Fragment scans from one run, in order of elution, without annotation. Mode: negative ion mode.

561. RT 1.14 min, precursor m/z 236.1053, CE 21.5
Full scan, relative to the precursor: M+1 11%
|Product m/z|I(rel)|
|-----|-----|
|192.1157|0.015|
|218.0943|0.011|
|236.1050|1.000|

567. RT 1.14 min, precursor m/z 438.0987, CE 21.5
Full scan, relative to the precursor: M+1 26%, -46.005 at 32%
|Product m/z|I(rel)|
|-----|-----|
|69.9718|0.085|
|69.9761|0.110|
|99.9243|0.235|
|100.9321|0.223|
|115.9193|0.463|
|116.9272|0.197|
|144.9222|0.848|
|171.9460|0.093|
|320.0721|0.047|
|358.0878|0.175|
|393.1012|1.000|

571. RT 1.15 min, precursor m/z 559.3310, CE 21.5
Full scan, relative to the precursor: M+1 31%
|Product m/z|I(rel)|
|-----|-----|
|265.1477|1.000|

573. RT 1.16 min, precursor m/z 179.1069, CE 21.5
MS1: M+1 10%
|Product m/z|I(rel)|
|-----|-----|
|115.9195|0.009|
|179.1068|1.000|

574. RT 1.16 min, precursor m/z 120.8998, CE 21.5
|Product m/z|I(rel)|
|-----|-----|
|58.5040|0.104|
|65.5379|0.106|
|67.6334|0.092|
|69.7862|0.097|
|70.3328|1.000|
|98.1307|0.113|
|120.8998|0.313|

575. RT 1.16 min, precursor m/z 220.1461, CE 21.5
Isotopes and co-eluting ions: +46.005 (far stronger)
|Product m/z|I(rel)|
|-----|-----|
|69.9265|0.025|
|71.0485|0.007|
|121.0281|0.006|
|177.0912|0.008|
|220.1464|1.000|

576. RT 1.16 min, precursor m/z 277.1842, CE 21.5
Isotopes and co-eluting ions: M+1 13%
|Product m/z|I(rel)|
|-----|-----|
|79.9568|0.014|
|277.1842|1.000|

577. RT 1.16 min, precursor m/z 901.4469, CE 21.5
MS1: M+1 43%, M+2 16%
|Product m/z|I(rel)|
|-----|-----|
|265.1478|1.000|

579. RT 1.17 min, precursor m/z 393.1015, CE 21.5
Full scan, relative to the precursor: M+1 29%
|Product m/z|I(rel)|
|-----|-----|
|69.9804|0.111|
|99.9247|0.027|
|116.9269|0.042|
|137.9742|0.009|
|171.9462|0.120|
|172.9528|0.016|
|320.0718|0.038|
|336.0287|0.023|
|343.8319|0.010|
|347.1904|0.011|
|375.0909|0.032|
|393.1010|1.000|

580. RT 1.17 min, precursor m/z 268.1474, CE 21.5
|Product m/z|I(rel)|
|-----|-----|
|59.0120|0.010|
|98.9542|0.013|
|141.0909|0.105|
|142.0943|0.128|
|223.1333|0.036|
|223.1688|0.011|
|224.1734|0.157|
|268.1461|1.000|

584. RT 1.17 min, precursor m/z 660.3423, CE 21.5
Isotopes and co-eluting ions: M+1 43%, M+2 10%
|Product m/z|I(rel)|
|-----|-----|
|265.1479|1.000|

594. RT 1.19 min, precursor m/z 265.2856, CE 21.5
|Product m/z|I(rel)|
|-----|-----|
|69.9982|0.880|
|96.9584|1.000|

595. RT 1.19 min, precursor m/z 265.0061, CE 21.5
|Product m/z|I(rel)|
|-----|-----|
|69.5278|1.000|
|96.9585|0.571|

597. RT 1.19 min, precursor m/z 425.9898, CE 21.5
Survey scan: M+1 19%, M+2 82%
|Product m/z|I(rel)|
|-----|-----|
|160.8406|0.046|
|346.0326|1.000|

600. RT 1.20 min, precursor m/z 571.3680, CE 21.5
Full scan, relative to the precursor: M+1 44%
|Product m/z|I(rel)|
|-----|-----|
|191.0555|0.045|
|265.1475|0.077|
|277.1843|1.000|
|379.1913|0.049|

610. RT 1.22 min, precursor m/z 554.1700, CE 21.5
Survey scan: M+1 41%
|Product m/z|I(rel)|
|-----|-----|
|100.9321|0.110|
|115.9193|0.296|
|158.9744|1.000|

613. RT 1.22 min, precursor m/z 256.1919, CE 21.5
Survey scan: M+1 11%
|Product m/z|I(rel)|
|-----|-----|
|59.0122|0.038|
|101.0591|0.051|
|102.0627|0.034|
|198.8638|0.081|
|212.1732|0.169|
|219.8450|0.687|
|256.1910|1.000|

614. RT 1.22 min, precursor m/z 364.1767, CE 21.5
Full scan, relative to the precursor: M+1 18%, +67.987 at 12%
|Product m/z|I(rel)|
|-----|-----|
|57.9182|0.014|
|122.8473|0.018|
|142.0137|0.034|
|180.8891|0.052|
|299.9952|0.020|
|307.1067|0.107|
|308.1139|0.072|
|321.1574|0.041|
|364.1764|1.000|

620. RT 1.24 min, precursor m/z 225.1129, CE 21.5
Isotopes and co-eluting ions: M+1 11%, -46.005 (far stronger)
|Product m/z|I(rel)|
|-----|-----|
|179.1068|1.000|
|181.1591|0.045|

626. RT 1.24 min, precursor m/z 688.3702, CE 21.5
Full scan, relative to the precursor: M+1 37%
|Product m/z|I(rel)|
|-----|-----|
|70.0785|0.106|
|221.1541|0.126|
|236.1051|0.263|
|293.1759|0.845|
|334.1660|1.000|
|394.1873|0.345|

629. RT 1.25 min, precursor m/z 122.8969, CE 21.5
|Product m/z|I(rel)|
|-----|-----|
|70.8682|1.000|
|73.2894|0.126|
|84.0345|0.144|
|104.1616|0.162|

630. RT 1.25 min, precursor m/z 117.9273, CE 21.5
|Product m/z|I(rel)|
|-----|-----|
|53.0348|0.018|
|99.9243|0.363|
|100.9245|0.097|
|101.9225|0.024|
|117.9273|1.000|

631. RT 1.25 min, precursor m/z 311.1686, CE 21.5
|Product m/z|I(rel)|
|-----|-----|
|70.8910|0.042|
|139.1116|0.201|
|171.1017|1.000|
|185.1176|0.072|
|201.1127|0.228|
|275.2016|0.153|
|293.2122|0.391|
|311.1697|0.947|

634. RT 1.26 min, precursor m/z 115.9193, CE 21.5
|Product m/z|I(rel)|
|-----|-----|
|99.9243|0.118|
|115.9193|1.000|

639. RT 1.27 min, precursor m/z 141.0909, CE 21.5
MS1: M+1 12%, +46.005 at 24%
|Product m/z|I(rel)|
|-----|-----|
|64.0617|0.019|
|65.9570|0.017|
|99.0799|0.048|
|135.1075|0.019|
|141.0909|1.000|

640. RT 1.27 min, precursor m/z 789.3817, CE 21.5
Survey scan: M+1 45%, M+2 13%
|Product m/z|I(rel)|
|-----|-----|
|334.1660|1.000|
|394.1870|0.413|

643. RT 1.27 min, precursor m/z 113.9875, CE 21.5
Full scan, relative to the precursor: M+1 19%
|Product m/z|I(rel)|
|-----|-----|
|68.9942|1.000|
|69.9976|0.885|
|97.9298|0.168|
|113.9878|0.218|

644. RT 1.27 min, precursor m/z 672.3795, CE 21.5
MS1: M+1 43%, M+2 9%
|Product m/z|I(rel)|
|-----|-----|
|277.1842|1.000|

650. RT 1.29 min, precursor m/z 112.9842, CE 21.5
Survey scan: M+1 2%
|Product m/z|I(rel)|
|-----|-----|
|68.9942|1.000|
|112.9842|0.098|

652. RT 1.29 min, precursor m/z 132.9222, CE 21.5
|Product m/z|I(rel)|
|-----|-----|
|100.9322|0.049|
|115.9193|1.000|
|116.9195|0.054|
|132.9222|0.192|

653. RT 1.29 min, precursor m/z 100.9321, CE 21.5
|Product m/z|I(rel)|
|-----|-----|
|51.0759|0.011|
|100.9322|1.000|

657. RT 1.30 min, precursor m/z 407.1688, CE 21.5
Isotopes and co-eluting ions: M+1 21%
|Product m/z|I(rel)|
|-----|-----|
|68.9941|0.059|
|112.9842|1.000|

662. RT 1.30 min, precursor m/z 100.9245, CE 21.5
|Product m/z|I(rel)|
|-----|-----|
|53.0787|0.012|
|100.9245|1.000|

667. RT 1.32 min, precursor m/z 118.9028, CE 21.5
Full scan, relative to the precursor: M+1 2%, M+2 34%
|Product m/z|I(rel)|
|-----|-----|
|100.9241|1.000|
|101.9226|0.440|

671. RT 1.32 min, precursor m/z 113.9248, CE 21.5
|Product m/z|I(rel)|
|-----|-----|
|68.9942|0.498|
|69.9976|0.427|
|70.0885|0.037|
|70.0925|0.235|
|74.9122|0.025|
|97.9298|0.117|
|113.9249|1.000|

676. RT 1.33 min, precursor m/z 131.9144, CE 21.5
|Product m/z|I(rel)|
|-----|-----|
|99.9244|0.229|
|100.9320|0.043|
|115.9193|1.000|

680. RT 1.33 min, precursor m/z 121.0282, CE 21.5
|Product m/z|I(rel)|
|-----|-----|
|53.5971|0.019|
|59.9925|0.019|
|66.8519|0.021|
|67.6697|0.018|
|71.2212|0.064|
|71.2261|0.056|
|71.2293|0.030|
|77.4174|0.021|
|88.8083|0.018|
|114.6022|0.021|
|121.0281|1.000|

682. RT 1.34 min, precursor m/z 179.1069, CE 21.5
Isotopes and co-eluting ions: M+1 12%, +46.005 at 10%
|Product m/z|I(rel)|
|-----|-----|
|69.9282|0.013|
|179.1068|1.000|

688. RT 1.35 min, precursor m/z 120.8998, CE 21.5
|Product m/z|I(rel)|
|-----|-----|
|70.9221|1.000|
|116.8503|0.142|

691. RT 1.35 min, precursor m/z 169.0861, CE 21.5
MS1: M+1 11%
|Product m/z|I(rel)|
|-----|-----|
|69.9808|0.448|
|125.0958|1.000|
|134.8935|0.091|
|169.0862|0.328|

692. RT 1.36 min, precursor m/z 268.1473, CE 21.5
|Product m/z|I(rel)|
|-----|-----|
|59.0122|0.082|
|69.0717|0.568|
|211.0925|0.068|
|236.9494|0.025|
|268.1467|1.000|

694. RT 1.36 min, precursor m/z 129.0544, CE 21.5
|Product m/z|I(rel)|
|-----|-----|
|54.2470|0.144|
|63.6321|0.145|
|70.8473|1.000|
|85.0281|0.157|
|99.9248|0.246|
|129.0544|0.316|

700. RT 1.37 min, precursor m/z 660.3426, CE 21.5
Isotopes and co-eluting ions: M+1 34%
|Product m/z|I(rel)|
|-----|-----|
|265.1479|1.000|

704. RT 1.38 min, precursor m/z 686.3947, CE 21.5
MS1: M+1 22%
|Product m/z|I(rel)|
|-----|-----|
|70.0006|0.183|
|291.2000|1.000|

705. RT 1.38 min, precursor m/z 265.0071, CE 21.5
|Product m/z|I(rel)|
|-----|-----|
|96.9583|1.000|

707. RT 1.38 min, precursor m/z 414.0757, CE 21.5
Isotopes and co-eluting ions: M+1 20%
|Product m/z|I(rel)|
|-----|-----|
|265.1479|1.000|
|266.1510|0.096|

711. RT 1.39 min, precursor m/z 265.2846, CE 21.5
|Product m/z|I(rel)|
|-----|-----|
|96.9583|1.000|

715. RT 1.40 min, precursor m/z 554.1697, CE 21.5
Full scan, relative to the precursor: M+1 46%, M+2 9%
|Product m/z|I(rel)|
|-----|-----|
|100.9321|0.106|
|115.9193|0.274|
|158.9744|1.000|

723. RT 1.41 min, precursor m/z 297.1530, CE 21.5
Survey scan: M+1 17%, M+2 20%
|Product m/z|I(rel)|
|-----|-----|
|96.0705|0.016|
|297.1526|1.000|

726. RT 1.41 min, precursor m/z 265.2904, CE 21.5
|Product m/z|I(rel)|
|-----|-----|
|69.2206|1.000|
|96.9583|0.901|

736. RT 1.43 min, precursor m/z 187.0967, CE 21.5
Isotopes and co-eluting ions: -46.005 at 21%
|Product m/z|I(rel)|
|-----|-----|
|59.0124|0.055|
|62.9024|0.039|
|87.0497|0.041|
|97.9300|0.063|
|99.9242|0.093|
|113.9247|0.135|
|125.0956|0.426|
|142.9276|0.057|
|159.8929|0.081|
|187.0968|1.000|

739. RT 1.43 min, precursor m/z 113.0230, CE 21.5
|Product m/z|I(rel)|
|-----|-----|
|68.9942|1.000|

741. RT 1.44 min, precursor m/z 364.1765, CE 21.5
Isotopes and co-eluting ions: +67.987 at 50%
|Product m/z|I(rel)|
|-----|-----|
|71.0489|0.370|
|73.0751|0.066|
|98.0169|0.058|
|116.9272|0.126|
|180.8903|0.422|
|304.1839|0.065|
|307.1056|0.105|
|364.1764|1.000|

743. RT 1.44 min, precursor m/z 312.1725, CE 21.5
|Product m/z|I(rel)|
|-----|-----|
|56.0448|0.029|
|139.1114|0.047|
|146.8111|0.027|
|171.1017|0.235|
|172.1048|0.204|
|201.1127|0.065|
|202.1160|0.051|
|254.7165|0.030|
|276.2041|0.041|
|284.8348|0.031|
|294.2141|0.140|
|312.1718|1.000|

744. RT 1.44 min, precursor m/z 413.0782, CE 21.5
|Product m/z|I(rel)|
|-----|-----|
|112.9848|0.041|
|154.8943|0.199|
|198.0826|0.042|
|265.1480|1.000|
|321.0671|0.077|
|338.7870|0.046|
|367.0747|0.072|
|378.1122|0.048|

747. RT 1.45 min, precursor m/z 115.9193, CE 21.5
|Product m/z|I(rel)|
|-----|-----|
|99.9243|0.100|
|115.9193|1.000|

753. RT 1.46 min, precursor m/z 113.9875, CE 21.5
|Product m/z|I(rel)|
|-----|-----|
|68.9942|1.000|
|69.9976|0.940|
|97.9298|0.366|
|113.9876|0.205|

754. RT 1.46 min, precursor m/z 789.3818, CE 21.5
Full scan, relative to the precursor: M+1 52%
|Product m/z|I(rel)|
|-----|-----|
|334.1661|1.000|
|376.1763|0.046|
|394.1873|0.393|

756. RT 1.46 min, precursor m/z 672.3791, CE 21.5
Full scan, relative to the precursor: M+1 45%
|Product m/z|I(rel)|
|-----|-----|
|70.0450|0.110|
|277.1841|1.000|

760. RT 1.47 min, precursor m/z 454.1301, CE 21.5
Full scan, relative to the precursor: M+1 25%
|Product m/z|I(rel)|
|-----|-----|
|99.9245|0.804|
|115.9194|0.443|
|144.9224|0.581|
|409.1321|1.000|

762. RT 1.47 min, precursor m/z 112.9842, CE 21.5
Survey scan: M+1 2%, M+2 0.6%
|Product m/z|I(rel)|
|-----|-----|
|68.9942|1.000|
|112.9842|0.102|

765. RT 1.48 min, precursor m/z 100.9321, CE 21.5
|Product m/z|I(rel)|
|-----|-----|
|99.9243|0.432|
|100.9245|0.631|
|100.9321|1.000|
|101.0591|0.009|

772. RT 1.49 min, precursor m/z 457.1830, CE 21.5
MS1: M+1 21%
|Product m/z|I(rel)|
|-----|-----|
|61.9868|1.000|
|70.0472|0.281|

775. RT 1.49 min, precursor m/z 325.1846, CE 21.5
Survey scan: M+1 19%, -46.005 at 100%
|Product m/z|I(rel)|
|-----|-----|
|94.0098|0.029|
|142.1684|0.029|
|154.1092|0.027|
|325.1834|1.000|

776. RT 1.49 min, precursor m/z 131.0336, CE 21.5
|Product m/z|I(rel)|
|-----|-----|
|87.0436|0.235|
|99.9243|1.000|
|113.9248|0.857|

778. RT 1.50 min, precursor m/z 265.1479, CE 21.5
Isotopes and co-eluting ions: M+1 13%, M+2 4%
|Product m/z|I(rel)|
|-----|-----|
|96.9583|0.011|
|265.1478|1.000|

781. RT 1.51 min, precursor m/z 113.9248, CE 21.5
|Product m/z|I(rel)|
|-----|-----|
|68.9942|0.318|
|69.9975|0.230|
|70.0507|0.098|
|70.0550|0.043|
|97.9297|0.089|
|113.9248|1.000|

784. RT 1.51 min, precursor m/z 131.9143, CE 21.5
|Product m/z|I(rel)|
|-----|-----|
|99.9243|0.168|
|100.9320|0.054|
|115.9193|1.000|

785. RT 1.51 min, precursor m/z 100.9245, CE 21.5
|Product m/z|I(rel)|
|-----|-----|
|90.8760|0.015|
|100.9245|1.000|

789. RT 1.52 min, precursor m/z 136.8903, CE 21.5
|Product m/z|I(rel)|
|-----|-----|
|69.9783|0.046|
|69.9825|0.322|
|93.0332|0.060|
|93.0445|0.040|
|136.8905|1.000|

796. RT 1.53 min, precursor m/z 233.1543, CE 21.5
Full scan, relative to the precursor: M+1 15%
|Product m/z|I(rel)|
|-----|-----|
|85.0290|0.006|
|136.0728|0.006|
|183.2335|0.006|
|188.9418|0.008|
|233.1543|1.000|

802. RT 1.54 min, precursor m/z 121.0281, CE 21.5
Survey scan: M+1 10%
|Product m/z|I(rel)|
|-----|-----|
|53.2001|0.024|
|54.2052|0.023|
|69.2404|0.031|
|69.7264|0.381|
|102.4881|0.028|
|121.0281|1.000|

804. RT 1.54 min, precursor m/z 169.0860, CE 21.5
|Product m/z|I(rel)|
|-----|-----|
|71.0489|0.056|
|83.0826|0.043|
|125.0958|1.000|
|169.0863|0.291|

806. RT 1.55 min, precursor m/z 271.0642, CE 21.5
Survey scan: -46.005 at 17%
|Product m/z|I(rel)|
|-----|-----|
|89.0444|0.017|
|116.9270|0.135|
|143.8761|0.018|
|174.9618|0.017|
|227.0741|0.038|
|271.0641|1.000|

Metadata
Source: Solanum lycopersicum
Mass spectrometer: Thermo Q Exactive Plus Orbitrap
Study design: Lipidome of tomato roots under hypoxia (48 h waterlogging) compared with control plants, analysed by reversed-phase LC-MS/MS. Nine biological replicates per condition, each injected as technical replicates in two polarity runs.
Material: roots
Strain: Moneymaker
Treatment: hypoxia (48 h waterlogging)
Extract: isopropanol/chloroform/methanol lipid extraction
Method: C30 reversed phase, negative mode
Data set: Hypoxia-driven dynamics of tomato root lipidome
